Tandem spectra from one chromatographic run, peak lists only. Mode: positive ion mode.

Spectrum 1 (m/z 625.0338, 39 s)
331.9539	2
393.9710	4
413.9766	3
415.9737	3
455.9881	3
475.9942	4
477.9898	6
540.0067	16
541.0098	4
558.0173	6
622.0290	100
623.0325	33

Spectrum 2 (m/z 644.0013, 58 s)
155.0037	7
170.1323	6
190.9691	6
290.9162	6
311.9196	6
339.2135	7
351.8983	7
453.9894	7
455.9868	17
457.9951	6
518.0018	6
518.9988	6
538.0065	11
540.0033	8
582.0297	17
601.8788	6
602.0189	100
603.0206	26
617.9661	8
637.9825	6
639.9821	7
644.0109	68

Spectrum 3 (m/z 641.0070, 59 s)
285.1054	6
312.9977	6
373.9684	7
393.9745	8
437.1352	5
438.0140	5
455.9883	6
457.9852	5
475.9956	6
517.9846	5
518.0190	8
522.0072	5
540.0034	13
562.0052	9
582.0126	12
599.9575	5
602.0245	100
603.0236	17
619.9626	6
622.0333	6
637.9801	13
640.9990	5

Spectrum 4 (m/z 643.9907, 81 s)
243.9384	5
267.8491	5
290.0024	5
291.1570	5
325.1693	5
371.9670	7
378.9513	5
435.9656	5
463.9470	5
494.0921	5
518.0072	19
538.0128	5
540.0089	7
541.0096	11
562.0039	5
582.0048	9
583.0083	6
602.0229	100
603.0337	11
622.0186	6
639.9609	8
641.9820	5

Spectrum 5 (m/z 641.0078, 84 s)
186.9266	4
214.8733	4
222.9906	5
311.9506	5
313.2194	5
355.2130	4
393.9662	7
477.9951	6
518.0184	14
538.0071	4
540.0078	11
541.9987	5
562.0220	9
582.0167	21
584.0193	4
599.9579	5
601.9265	7
602.0244	100
603.0242	25
617.9577	4
619.9673	7
637.9769	7

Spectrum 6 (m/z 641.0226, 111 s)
125.9939	5
226.9483	4
236.2840	4
297.9959	5
300.9830	5
337.2057	4
365.1455	5
453.9865	5
455.9848	9
477.9869	4
517.9839	7
538.0175	5
540.0035	7
562.0107	10
582.0117	16
583.0123	4
601.9094	5
602.0222	100
603.0230	12
603.9913	5
617.9436	4
637.9686	8

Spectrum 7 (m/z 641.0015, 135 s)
125.9909	6
246.9252	5
297.9801	5
331.9631	6
393.9805	5
455.9813	8
458.9948	5
501.9995	7
518.0057	7
538.0133	15
540.0003	10
562.0101	9
582.0162	20
597.9595	6
599.9603	7
601.8914	9
602.0219	100
603.0341	10
617.9468	5
622.0256	7
637.9741	9
640.9948	13

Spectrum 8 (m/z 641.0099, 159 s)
331.9393	5
337.2018	5
337.7221	5
373.9641	5
393.9713	6
413.9721	6
455.9888	6
475.9758	5
518.0034	8
520.0113	5
522.0124	5
538.0098	7
540.0114	13
542.0002	8
562.0127	8
582.0122	12
597.9667	5
602.0256	100
603.0247	11
604.0452	5
619.9615	9
637.9609	7

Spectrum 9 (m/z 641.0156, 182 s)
153.0119	4
167.9861	4
337.2056	4
371.9661	5
375.9373	4
393.9729	5
455.9965	10
477.9955	5
517.9910	8
538.0126	8
542.0026	6
562.0190	6
582.0251	20
602.0211	100
602.9537	5
603.0239	11
617.9760	5
619.9695	5
622.0443	6
637.9717	11
638.9663	4
641.0069	5

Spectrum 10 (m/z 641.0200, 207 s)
203.0238	5
229.9529	5
270.8323	5
339.4143	6
362.2372	4
380.9815	5
455.9809	11
457.9986	5
477.9983	4
518.0009	9
519.9775	6
521.0041	4
540.0019	10
562.0196	5
577.9412	5
581.9293	4
582.0170	13
597.9594	6
602.0223	100
602.9746	6
603.0214	16
617.9741	8

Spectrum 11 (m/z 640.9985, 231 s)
105.0322	5
207.9583	8
253.9699	5
308.0472	5
455.9853	6
457.9768	6
489.9179	6
499.9953	6
518.0034	8
518.9890	5
520.0035	6
561.9871	6
562.9600	5
582.0234	12
583.0040	5
602.0239	100
603.0144	5
603.0648	5
604.0251	9
619.9686	9
622.0226	6
637.9869	9

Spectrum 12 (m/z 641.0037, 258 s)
116.9971	7
215.0202	6
287.9428	7
312.9581	8
338.1784	6
353.9641	6
396.0866	5
397.9487	6
479.9870	6
514.7142	6
518.0075	13
521.7566	6
538.0057	10
539.9929	12
562.0134	8
582.0040	11
601.9225	7
602.0250	100
603.0200	9
617.9652	6
619.9736	6
638.9701	6

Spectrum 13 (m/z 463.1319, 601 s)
149.0394	4
167.0508	8
207.0401	7
223.0643	35
224.0621	6
225.0428	90
226.0463	16
227.0214	8
266.9952	6
281.0501	12
282.0567	5
283.0290	17
284.0212	4
284.8422	4
285.0125	16
299.0283	6
299.0609	100
300.0638	24
301.0550	16
305.8808	4
355.0666	4
359.0352	4

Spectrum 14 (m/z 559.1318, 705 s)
223.0624	3
224.0645	5
285.0036	4
286.0167	5
287.0120	3
300.0595	5
301.0125	3
301.0679	4
331.2211	3
358.0595	3
438.9998	4
508.7153	3
559.1289	100

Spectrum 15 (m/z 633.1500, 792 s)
181.0838	5
183.0648	6
245.0177	6
266.0305	5
284.9957	5
287.0082	12
301.0540	7
305.0227	6
355.0652	12
358.0683	6
375.3203	5
465.2365	5
542.2279	5
633.1513	100

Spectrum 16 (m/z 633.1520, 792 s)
167.0584	3
223.0681	4
224.0636	4
225.0429	6
226.0499	3
227.0396	3
285.0180	3
287.0119	5
288.0025	3
299.0611	7
300.0681	4
301.0699	6
355.0738	4
356.0744	8
357.0636	5
358.0660	9
359.0422	4
360.0279	5
361.0128	3
373.0936	4
432.0968	3
633.1516	100

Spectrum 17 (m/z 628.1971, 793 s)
167.0548	10
223.0638	64
224.0640	14
225.0450	43
226.0450	14
227.0411	7
267.0006	13
281.0524	14
285.0117	51
286.0110	16
287.0061	8
297.0814	10
299.0615	72
300.0634	17
355.0695	100
356.0724	35
357.0694	22
359.0277	36
360.0291	11
371.0986	16
372.0991	8
373.0767	8

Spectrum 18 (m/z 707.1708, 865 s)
121.1092	3
134.9792	5
149.0501	3
184.0743	7
223.0700	6
285.0133	3
287.0087	7
299.0646	7
300.0645	8
301.0612	3
313.2746	3
355.0764	5
357.0716	8
359.0333	3
360.0244	4
361.0316	7
453.2383	3
575.5055	8
595.4756	3
597.4846	15
598.4716	4
707.1684	100

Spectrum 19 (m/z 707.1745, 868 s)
134.9803	12
135.1165	6
223.0636	5
225.0487	6
263.2376	6
286.0083	7
287.0060	6
300.0575	7
301.0576	6
337.2787	5
356.0662	5
357.0720	9
361.0279	5
431.0811	5
534.5281	5
573.4893	6
575.4951	15
595.4777	8
596.4669	5
597.4867	17
598.4918	7
707.1677	100

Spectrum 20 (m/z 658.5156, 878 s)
114.0645	4
125.0224	13
280.2535	6
339.2830	7
341.2457	6
375.2503	28
377.2649	7
401.2666	100
402.2666	22
403.2762	6
411.2380	4
457.3780	4
556.5009	6
641.5115	4
656.5552	4
658.5085	45

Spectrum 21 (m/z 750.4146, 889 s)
123.1167	3
149.1373	3
155.0722	3
190.9021	3
191.1048	2
210.1061	2
219.1734	3
238.1107	2
284.8146	2
342.2691	4
411.1970	3
505.8770	2
683.5248	5
693.3392	4
694.3374	3
709.3760	100
710.2516	3
710.3839	44
711.1165	2
711.2929	5
711.3840	52
712.3759	16

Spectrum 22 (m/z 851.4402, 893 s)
136.1214	3
143.0857	3
323.1539	3
350.9677	3
355.0427	3
361.1613	3
361.2818	3
401.2679	43
402.1873	3
402.2667	17
403.2746	4
416.0238	3
491.3001	3
581.4926	4
683.5225	100
684.4655	6
684.5213	38
685.5315	12
686.5312	3

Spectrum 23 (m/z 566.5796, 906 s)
281.2947	10
282.2791	100
283.2826	17
284.2837	3
299.3055	10
300.3108	4
309.3273	17
310.3113	85
311.3121	21
312.3206	3
327.3376	12
328.3402	3
329.3456	2

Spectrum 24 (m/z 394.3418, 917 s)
117.0482	3
128.0465	3
134.0960	16
134.9993	3
135.0986	4
136.0401	3
181.1228	3
249.0998	3
251.1751	3
275.1241	3
291.1660	3
322.2500	14
323.2530	5
334.2111	3
394.3462	100

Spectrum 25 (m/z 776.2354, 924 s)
167.0564	12
223.0630	36
224.0629	11
225.0441	19
266.9973	8
281.0509	17
285.0093	30
286.0104	9
297.0816	8
299.0642	51
300.0625	15
341.0170	9
355.0694	100
356.0706	33
357.0695	8
359.0287	33
360.0307	18
361.0239	9
371.1013	22
372.0984	9
373.0841	7
429.0881	21

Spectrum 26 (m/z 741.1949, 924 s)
149.0450	11
167.0563	59
168.0533	8
225.0442	25
239.0939	27
281.0538	22
283.0458	10
285.0121	10
295.1028	9
299.0612	100
300.0670	18
301.0592	18
326.9666	7
341.0219	11
355.0684	12
356.0707	9
359.0306	57
360.0316	15
361.0211	9
415.0362	19
416.0350	14
429.0922	10

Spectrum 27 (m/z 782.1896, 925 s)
184.0745	22
223.0612	11
225.0432	5
285.0084	4
299.0594	10
300.0714	5
301.0631	12
343.0156	5
355.0768	10
356.0704	9
357.0717	20
358.0597	4
359.0299	8
359.0608	10
361.0268	8
362.0243	10
372.1064	8
374.1006	4
417.0395	5
431.0849	7
432.0901	4
782.1864	100

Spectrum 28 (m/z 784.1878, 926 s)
115.0767	4
121.0591	4
124.0835	5
153.0601	4
167.0568	6
175.1337	5
184.0733	74
215.0536	4
217.1228	3
277.2144	3
284.9249	3
287.0527	3
299.0671	4
301.7844	5
302.0510	4
350.9460	4
357.1959	4
359.0298	4
781.1853	88
782.1866	100
782.5387	4
784.1912	33

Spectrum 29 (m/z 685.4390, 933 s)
109.1002	3
137.1323	1
149.1302	2
161.1206	2
169.0052	2
169.0276	4
190.9016	2
209.0802	2
225.0507	2
239.2153	1
261.2205	4
263.2316	2
313.2779	3
317.2452	2
335.2593	2
571.4783	4
573.4796	5
574.4893	3
575.4443	2
575.5034	14
576.5063	7
685.4342	100

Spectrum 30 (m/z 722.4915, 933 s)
117.0900	5
148.9973	12
190.9022	6
383.1403	10
439.1988	28
440.2180	6
495.2657	100
496.2705	28
497.2675	5
551.3291	94
552.3324	36
553.3333	7
575.5073	6
597.4940	9
607.3958	58
608.3910	35
609.3731	6
663.4518	39
664.4529	22
665.4573	7
685.4374	46
686.4667	7

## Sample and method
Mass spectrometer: maXis
Run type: blank
Study: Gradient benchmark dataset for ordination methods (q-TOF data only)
